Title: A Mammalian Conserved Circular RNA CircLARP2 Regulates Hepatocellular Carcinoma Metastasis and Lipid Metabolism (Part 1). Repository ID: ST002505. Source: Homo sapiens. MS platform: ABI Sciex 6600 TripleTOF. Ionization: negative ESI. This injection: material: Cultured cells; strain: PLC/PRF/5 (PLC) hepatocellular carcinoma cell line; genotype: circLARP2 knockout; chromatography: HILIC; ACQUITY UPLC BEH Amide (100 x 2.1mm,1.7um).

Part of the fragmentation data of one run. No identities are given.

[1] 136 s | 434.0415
#M/Z,Abund
61.9874,0.144
74.0050,0.433
124.0465,0.144
171.0571,0.289
192.0488,1.000
192.0605,0.144
193.0451,0.144

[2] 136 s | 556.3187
#M/Z,Abund
61.9863,0.080
192.0410,0.080
192.0527,0.080
224.0666,0.080
255.2231,0.080
281.2455,1.000
282.2526,0.080
287.1247,0.080
328.2328,0.080
357.0559,0.080
387.0973,0.080
506.2794,0.080
506.3236,0.432

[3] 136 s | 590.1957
#M/Z,Abund
61.9863,0.200
192.0488,1.000
193.0510,0.200
281.2526,0.800
289.0971,0.200
506.3110,0.400
556.2984,0.200

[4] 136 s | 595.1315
#M/Z,Abund
61.9885,1.000
497.2493,1.000
506.3110,1.000

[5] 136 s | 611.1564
#M/Z,Abund
192.0410,0.500
287.1366,1.000
355.0779,0.500
447.1221,0.500

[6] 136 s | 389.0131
#M/Z,Abund
59.0159,1.000
61.9896,0.112
74.0050,0.224
79.9497,0.112
79.9573,0.336
80.9643,0.112
91.0541,0.112
129.0603,0.112
147.0396,0.112
149.0073,0.112
157.0739,0.112
169.0927,0.112
229.1260,0.112
255.1131,0.224
263.1358,0.112

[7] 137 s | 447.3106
#M/Z,Abund
61.9863,0.100
80.9163,0.100
114.0361,0.199
132.0110,0.100
149.0604,0.199
157.0792,0.295
158.0246,0.100
158.0316,0.100
169.0982,1.000
174.0546,0.199
192.0507,0.100
211.1198,0.100
215.0827,0.100
250.0528,0.100
255.1176,0.463
255.2298,0.100
256.1195,0.149
281.0523,0.249
282.0544,0.100
287.1342,0.826
288.1399,0.100
311.0734,0.199
355.0541,0.100
355.0726,0.149
355.0832,0.100
356.0821,0.100
377.2770,0.100
447.3093,0.249

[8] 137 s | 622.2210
#M/Z,Abund
149.0570,0.132
158.0299,0.396
169.1000,0.264
174.0491,0.132
192.0468,0.264
206.0808,0.132
224.0561,0.132
250.0439,0.132
255.2343,0.396
271.1439,0.132
286.2539,0.132
287.1366,1.000
288.1494,0.264
289.0971,0.132
291.0883,0.264
327.2433,0.132
329.2417,0.264
342.1418,0.132
365.1140,0.528
419.0593,0.132
480.2854,0.132
480.3039,0.132
493.1313,0.132
622.2122,0.132

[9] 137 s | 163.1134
#M/Z,Abund
61.9841,0.500
61.9930,1.000
83.0243,0.500

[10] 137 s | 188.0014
#M/Z,Abund
40.0194,1.000
41.9961,0.500
160.0199,0.500

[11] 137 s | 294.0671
#M/Z,Abund
61.9897,0.667
96.9579,0.333
124.0513,1.000
167.0217,0.333
221.1506,0.333
240.2282,0.333

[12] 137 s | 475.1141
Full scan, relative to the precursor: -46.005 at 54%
#M/Z,Abund
61.9864,1.000
109.0003,0.500
119.9448,0.500
169.0873,0.500
192.0430,0.500
255.1110,0.500
282.2433,0.500
287.1391,1.000
355.0728,1.000

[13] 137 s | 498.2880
#M/Z,Abund
192.0489,0.056
287.1296,0.028
301.2175,0.028
376.0555,0.028
496.7170,0.028
498.2903,1.000

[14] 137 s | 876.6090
#M/Z,Abund
116.9308,0.111
116.9688,0.055
192.0547,0.055
327.2231,0.111
329.2521,0.111
355.2555,0.055
472.2943,0.055
490.3241,0.055
774.5079,0.055
774.5588,0.167
776.5349,0.222
776.5701,0.055
776.5975,0.111
800.5401,0.679
800.5679,0.979
800.6157,0.055
801.5343,0.055
801.5900,0.111
802.5729,1.000
803.2020,0.055
803.5724,0.167
816.5258,0.055
817.5579,0.055
850.5030,0.055
874.5072,0.055
874.5363,0.167
874.5695,0.111
876.5986,0.222

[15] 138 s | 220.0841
#M/Z,Abund
61.9896,0.500
63.9621,0.500
95.0305,0.500
119.0323,0.500
119.0461,0.500
122.0250,0.500
148.0517,0.500
149.0604,0.500
205.1217,1.000

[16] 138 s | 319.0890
#M/Z,Abund
61.9885,1.000
116.9292,0.152
124.0559,0.152

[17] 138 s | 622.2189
#M/Z,Abund
158.0281,0.044
192.0410,0.044
224.0750,0.087
253.2067,0.044
255.1198,0.044
281.2431,1.000
282.2479,0.044
287.1389,0.175
291.0858,0.044
365.1113,0.087
506.2951,0.087
506.3109,0.044
506.3552,0.044
552.2723,0.044

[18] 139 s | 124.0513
#M/Z,Abund
61.9874,1.000

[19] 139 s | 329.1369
#M/Z,Abund
165.0606,1.000
193.0763,1.000
251.2006,1.000
295.2021,1.000

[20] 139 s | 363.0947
#M/Z,Abund
61.9907,0.333
281.0876,1.000

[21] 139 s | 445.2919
#M/Z,Abund
61.9841,0.333
174.0546,0.333
192.0468,0.333
194.0479,0.333
223.0287,0.333
281.0782,1.000
343.2160,0.333
374.0252,0.333
399.0368,0.667
401.3024,0.333
401.3221,0.333

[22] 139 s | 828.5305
#M/Z,Abund
59.0094,0.045
61.9863,0.090
253.2067,0.045
255.2365,0.045
267.2316,0.090
281.2502,0.135
282.2384,0.045
305.2251,0.045
327.2178,0.045
327.2382,0.090
466.3368,0.045
480.2853,0.045
729.4570,0.090
729.4873,0.090
729.5328,0.135
729.5670,0.320
729.6050,0.045
730.5352,0.090
730.5617,0.090
730.5921,0.135
746.5002,0.225
754.5803,1.000
754.6151,0.089
755.5688,0.090
776.5265,0.090
776.5617,0.135
778.5521,0.135
828.5301,0.180

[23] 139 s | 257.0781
#M/Z,Abund
61.9886,0.500
96.0455,0.500
124.0387,0.500
124.0544,0.500
125.0580,1.000

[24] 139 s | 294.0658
#M/Z,Abund
61.9886,0.500
92.0248,0.250
124.0481,1.000

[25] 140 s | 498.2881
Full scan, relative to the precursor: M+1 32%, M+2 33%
#M/Z,Abund
61.9886,0.055
193.0550,0.027
498.2841,1.000

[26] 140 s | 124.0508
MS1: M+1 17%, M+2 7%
#M/Z,Abund
80.9593,1.000

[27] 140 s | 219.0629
#M/Z,Abund
41.9989,1.000
77.0406,1.000
87.0067,0.500
93.0331,0.500
132.0482,0.500

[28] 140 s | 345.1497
#M/Z,Abund
59.0127,0.333
74.0244,0.667
87.0054,0.333
123.0782,0.333
135.0261,0.667
137.0665,0.333
165.0554,0.667
166.1312,0.333
223.1422,0.333
235.1461,1.000
283.0844,0.333

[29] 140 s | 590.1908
#M/Z,Abund
192.0528,1.000
193.0511,0.091
255.2300,0.091
281.2480,0.697
281.2622,0.274
289.1021,0.183
355.2661,0.091
480.3042,0.183
506.3177,0.952

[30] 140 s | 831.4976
#M/Z,Abund
61.9864,0.043
87.0106,0.043
88.0004,0.043
279.2345,0.043
281.2528,0.086
303.2206,0.043
305.2524,0.043
327.2181,0.043
327.2435,0.086
551.4343,0.043
744.5480,0.043
746.4702,0.043
746.5047,0.086
749.5330,0.129
752.5713,0.484
753.5391,0.086
753.5700,0.086
756.5701,0.086
757.5521,0.276
757.5946,0.281
758.5618,0.086
770.5868,0.086
771.5701,0.086
774.5314,0.086
776.5310,0.086
826.5057,0.086
826.5743,0.086
831.4900,1.000

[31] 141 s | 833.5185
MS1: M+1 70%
#M/Z,Abund
61.9875,0.223
281.2457,0.074
327.2308,0.223
329.2598,0.074
506.3082,0.074
660.3967,0.074
661.4117,0.074
712.4948,0.074
743.5515,0.074
745.5529,0.149
746.4816,0.074
748.5216,0.149
748.5447,0.074
749.4753,0.074
749.5253,0.074
750.5412,0.074
751.5232,0.149
752.5636,0.297
752.5944,0.074
757.5366,0.149
757.6062,0.223
757.6217,0.074
758.5425,0.074
758.5657,0.074
759.5568,0.223
759.5684,0.149
831.4900,1.000
831.5791,0.370

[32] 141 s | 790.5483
#M/Z,Abund
59.0137,0.020
253.2202,0.058
254.2296,0.015
255.2365,0.055
281.2408,0.015
283.2426,0.065
283.2686,0.020
301.2222,0.015
327.2357,0.325
328.2354,0.031
329.2391,0.037
462.2917,0.015
480.3100,0.038
700.5167,0.092
700.5464,0.060
701.5472,0.015
716.5169,0.512
716.5884,0.014
717.5366,0.086
772.5378,0.054
772.5768,0.020
774.5427,0.358
775.5363,0.020
790.5405,1.000

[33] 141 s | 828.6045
#M/Z,Abund
253.2202,0.070
255.2298,0.160
281.2361,0.035
281.2549,0.070
283.2403,0.052
283.2521,0.035
327.2306,0.192
462.2947,0.035
480.2946,0.052
480.3254,0.035
716.5244,0.793
717.4952,0.052
717.5516,0.052
746.5042,0.172
746.5272,0.192
746.5656,0.035
747.5181,0.035
754.5727,0.607
755.5612,0.052
771.5696,0.035
772.5300,0.035
774.5427,0.125
778.5640,0.052
778.5797,0.052
790.5286,1.000
790.6036,0.067
791.5284,0.141
828.5989,0.096

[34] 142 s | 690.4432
#M/Z,Abund
125.0988,0.201
169.0872,0.201
201.1146,0.603
227.1903,0.201
253.2135,0.201
255.2321,0.402
281.2455,0.402
452.2441,0.201
690.4485,1.000

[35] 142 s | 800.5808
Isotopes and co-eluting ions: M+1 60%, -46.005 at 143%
#M/Z,Abund
283.2497,0.114
327.2255,0.391
328.2354,0.022
436.2755,0.071
726.5529,0.129
727.5569,0.028
746.5157,1.000
747.5104,0.092
800.5754,0.028

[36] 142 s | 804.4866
#M/Z,Abund
61.9907,0.039
255.2365,0.039
267.2224,0.039
281.2479,0.079
282.2550,0.039
327.2280,0.039
329.2391,0.039
357.2816,0.039
720.4905,0.039
722.5098,0.134
726.5453,0.059
728.2621,0.039
728.5731,0.595
729.5557,0.169
729.5975,0.039
730.5656,1.000
731.5420,0.059
731.5686,0.039
731.5952,0.039
744.5360,0.079
744.5782,0.098
746.5118,0.146
747.5334,0.059
802.5048,0.059
802.5247,0.059
802.5526,0.205
802.5844,0.098
804.4764,0.341

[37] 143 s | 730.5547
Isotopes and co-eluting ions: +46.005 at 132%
#M/Z,Abund
78.9590,0.022
241.1982,0.022
241.2222,0.066
253.2112,0.088
254.2206,0.044
255.2275,0.332
267.2293,0.263
268.2133,0.022
268.2317,0.022
269.2429,0.022
279.2390,0.044
281.2525,0.426
282.2479,0.088
365.1086,0.022
417.2404,0.022
447.3032,0.022
462.3158,0.044
480.2915,0.044
722.4832,0.044
722.5021,0.088
722.5323,0.088
726.5112,0.088
726.5301,0.088
727.5266,0.044
728.2278,0.044
728.5578,0.714
728.6147,0.065
730.5465,1.000

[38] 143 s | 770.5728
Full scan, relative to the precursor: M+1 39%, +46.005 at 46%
#M/Z,Abund
279.2367,0.028
281.2455,0.406
282.2526,0.021
488.3096,0.008
506.3235,0.032
766.5272,0.011
768.5592,0.063
770.5745,1.000

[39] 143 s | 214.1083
#M/Z,Abund
61.9907,1.000
171.0570,0.500
171.0717,0.500

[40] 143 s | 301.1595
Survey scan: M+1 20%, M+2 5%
#M/Z,Abund
41.9952,0.049
42.0016,0.099
74.0243,1.000
111.0548,0.099
154.1572,0.099
164.1448,0.049
166.1582,0.099
223.1756,0.457
255.1669,0.198

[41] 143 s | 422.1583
#M/Z,Abund
74.0243,1.000
78.9578,0.333
154.1520,0.333
165.0534,0.667
165.0624,0.333
166.1619,0.333
223.1777,1.000
255.1647,0.333
267.1765,0.333
301.1929,0.333

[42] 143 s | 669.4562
#M/Z,Abund
251.2006,0.333
255.2298,0.333
281.2478,0.333
389.2011,0.333
391.2302,0.667
407.2070,0.333
409.2340,0.667
645.4172,0.333
645.4565,1.000
645.4672,0.333
646.3814,0.333
646.4600,0.333
669.4652,0.667

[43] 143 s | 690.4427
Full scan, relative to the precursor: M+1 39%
#M/Z,Abund
193.0509,0.500
194.0538,0.500
201.1026,1.000
201.1145,1.000
227.1988,1.000
241.1414,0.500
241.2178,1.000
253.2134,1.000
254.2184,0.500
255.2298,1.000
281.2361,0.500
281.2455,1.000
327.2229,0.500
631.3337,0.500
631.3725,0.500
645.4529,1.000
669.4070,0.500
669.4288,1.000
669.4543,1.000
670.4508,0.500
688.3123,0.500

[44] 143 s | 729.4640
#M/Z,Abund
201.1126,0.125
227.1945,0.125
253.2179,0.500
253.2291,0.125
254.2318,0.375
255.2343,0.375
256.2409,0.125
267.2339,0.250
268.2409,0.250
269.2545,0.125
279.2273,0.250
280.2307,0.125
281.2266,0.250
281.2525,1.000
282.2408,0.250
282.2549,0.375
293.2474,0.125
506.3204,0.125
647.4643,0.125
690.4226,0.375
690.4632,0.125
690.4891,0.250
690.5038,0.375
690.5186,0.250
690.5592,0.125
691.4235,0.125
729.4683,0.369

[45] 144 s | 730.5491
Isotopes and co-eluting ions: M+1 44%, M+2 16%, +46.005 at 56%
#M/Z,Abund
138.9764,0.044
152.9940,0.044
168.0436,0.044
192.0448,0.044
195.0082,0.088
241.2243,0.131
253.2134,0.301
255.2343,0.931
256.2387,0.044
267.2270,1.000
268.2409,0.088
269.2406,0.044
281.2502,0.695
282.2573,0.131
283.2591,0.088
283.2709,0.088
433.2401,0.044
448.2785,0.044
448.3231,0.044
451.2585,0.044
466.2821,0.088
466.3155,0.044
474.3115,0.044
480.2976,0.088
480.3192,0.088
481.2527,0.044
492.3638,0.088
494.3176,0.088

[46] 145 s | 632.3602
#M/Z,Abund
171.1085,0.745
253.2179,0.149
255.2365,1.000
281.2502,0.596
329.2544,0.298
480.2976,0.745
554.2454,0.149
554.3082,0.149
615.3124,0.149
632.3544,0.298

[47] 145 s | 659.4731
#M/Z,Abund
227.2030,0.250
241.2047,0.250
253.2067,0.500
253.2157,0.500
253.2291,0.250
255.2432,1.000
281.2431,0.500
281.2572,0.250
377.2032,0.250
377.2360,0.250
391.2024,0.250
391.2301,0.250
403.2159,0.250
403.2695,0.250
405.1934,0.250
480.2914,0.250
632.3932,0.250
632.4710,0.250

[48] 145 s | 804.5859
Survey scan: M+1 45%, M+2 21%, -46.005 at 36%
#M/Z,Abund
59.0127,0.029
61.9896,0.029
241.2178,0.036
253.2134,0.022
255.2320,0.048
267.2315,0.036
281.2525,0.106
720.5469,0.029
722.5172,0.029
726.5339,0.067
726.5490,0.036
730.5541,1.000
731.5381,0.081
731.5760,0.036
742.5281,0.043
744.5512,0.406
745.5177,0.029
745.5331,0.029
745.5637,0.036
794.5316,0.090
794.5593,0.080
804.5759,0.114

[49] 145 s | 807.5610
#M/Z,Abund
61.9885,0.260
255.2320,0.041
267.2408,0.103
281.2455,0.103
634.4055,0.041
635.4003,0.041
722.4869,0.041
726.5225,0.041
728.2278,0.041
728.3036,0.041
730.5237,1.000
731.5229,0.062
731.5760,0.062
731.6027,0.062
733.5309,0.062
733.5537,0.103
742.5320,0.041
742.5473,0.041
744.5588,0.178
757.5475,0.062
757.5707,0.041
794.5475,0.062
794.5831,0.041
804.4802,0.041
804.5320,0.082
804.6038,0.109
804.6356,0.062
805.4649,0.041

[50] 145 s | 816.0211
#M/Z,Abund
253.2157,0.072
281.2502,0.059
730.5541,0.039
730.5693,0.021
742.5358,1.000

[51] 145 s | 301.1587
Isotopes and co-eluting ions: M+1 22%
#M/Z,Abund
41.9988,0.072
74.0279,1.000
99.0723,0.072
111.0593,0.217
154.1572,0.144
154.1677,0.144
166.1619,0.217
211.1871,0.144
223.1862,0.536
255.1669,0.144
